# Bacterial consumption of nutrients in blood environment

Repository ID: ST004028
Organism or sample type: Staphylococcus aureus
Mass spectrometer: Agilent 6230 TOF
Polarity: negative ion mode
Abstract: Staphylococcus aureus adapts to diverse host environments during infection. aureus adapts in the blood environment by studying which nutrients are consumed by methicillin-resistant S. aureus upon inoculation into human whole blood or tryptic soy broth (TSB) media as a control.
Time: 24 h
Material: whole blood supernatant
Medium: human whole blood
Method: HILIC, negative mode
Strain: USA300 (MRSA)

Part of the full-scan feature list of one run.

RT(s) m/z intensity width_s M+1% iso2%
111 211.011 8.7e4 17 - -
111 133.990 7.2e4 16 - -
111 138.970 7.0e4 21 - -
111 630.816 6.7e4 23 - -
111 461.214 4.4e4 8 27 -
111 447.202 4.3e4 9 27 -
112 135.969 1.5e5 132 - -
113 124.990 1.0e5 14 - -
113 1055.893 4.0e4 107 - -
114 254.069 5.1e5 14 11 7
114 263.993 2.9e5 11 - -
114 226.011 1.9e5 10 - -
114 132.868 5.5e4 15 - -
114 358.045 4.1e4 11 - -
115 287.994 8.4e4 19 - -
117 128.034 2.3e5 9 - -
117 164.010 2.0e5 9 - -
118 166.016 6.8e5 9 - -
118 135.028 3.8e5 10 - -
118 134.892 2.4e5 136 12 37
118 177.038 6.2e4 18 10 -
118 168.014 3.6e4 9 - -
118 212.022 3.4e4 58 - -
119 233.021 2.3e5 17 - -
119 171.006 9.9e4 9 7 -
119 483.115 5.3e4 9 - -
119 346.079 3.6e4 5 - -
120 314.905 6.9e4 24 - -
120 190.018 6.3e4 11 - -
121 209.029 8.9e4 14 - -
121 217.045 6.0e4 8 - -
121 532.840 4.9e4 19 - -
121 195.043 3.7e4 11 - -
122 243.060 1.3e5 10 17 -
122 355.054 1.1e5 9 16 -
122 257.076 7.6e4 11 - -
124 341.038 8.0e4 10 - -
124 569.253 6.3e4 10 37 15
124 460.951 5.9e4 10 - -
124 555.237 3.8e4 9 34 17
125 362.973 2.2e5 10 8 -
125 264.996 1.8e5 15 9 -
125 699.186 6.1e4 11 33 -
125 580.909 4.8e4 8 - -
125 165.036 4.5e4 23 - -
125 583.269 4.2e4 10 36 -
128 477.216 6.9e4 18 25 -
128 277.032 5.4e4 28 - -
128 433.026 5.2e4 10 15 -
128 202.997 5.0e4 13 - -
128 417.937 4.6e4 16 - -
129 335.048 2.3e5 10 15 -
129 167.019 1.4e5 14 9 -
129 491.231 9.7e4 25 27 -
129 505.245 7.1e4 26 31 -
130 465.181 5.0e4 15 30 -
131 292.034 1.4e5 9 - -
131 479.196 1.3e5 15 28 -
131 249.015 1.2e5 7 - -
131 493.213 1.2e5 15 28 -
131 179.054 1.0e5 24 - -
131 359.048 5.3e4 13 22 -
132 124.006 3.6e5 10 - -
132 221.983 2.1e5 12 - -
132 444.974 7.6e4 10 8 13
132 507.228 5.6e4 21 35 -
132 472.012 5.5e4 7 12 17
132 346.998 3.6e4 7 - -
138 195.047 6.7e4 21 - -
138 195.809 3.8e4 17 - -
139 212.926 5.5e4 14 - -
141 234.988 5.1e4 178 18 -
141 197.806 4.7e4 17 - -
142 144.922 2.3e5 99 - -
143 551.176 5.9e4 13 32 -
144 215.031 1.6e5 15 9 38
145 196.929 4.9e4 11 - -
147 242.050 3.5e4 15 - -
148 199.036 2.1e5 10 8 36
149 159.969 3.9e5 71 - -
149 124.984 1.3e5 31 - -
149 226.055 1.1e5 8 - -
149 231.933 5.4e4 88 24 -
149 250.972 3.7e4 27 - -
150 311.167 5.1e5 77 21 7
150 175.980 8.3e4 87 - -
150 221.954 5.2e4 13 - -
150 501.145 4.5e4 30 - -
151 325.183 4.1e5 79 22 7
151 982.989 3.1e5 129 22 -
151 297.151 1.9e5 75 22 7
151 771.500 5.0e4 20 54 25
152 292.922 8.6e5 25 - -
152 409.144 8.1e5 25 21 8
152 423.160 6.7e5 25 22 8
152 395.128 3.1e5 26 20 9
152 437.175 2.4e5 25 24 -
152 339.199 1.4e5 79 23 9
152 578.284 6.0e4 11 28 -
152 390.893 5.6e4 21 - -
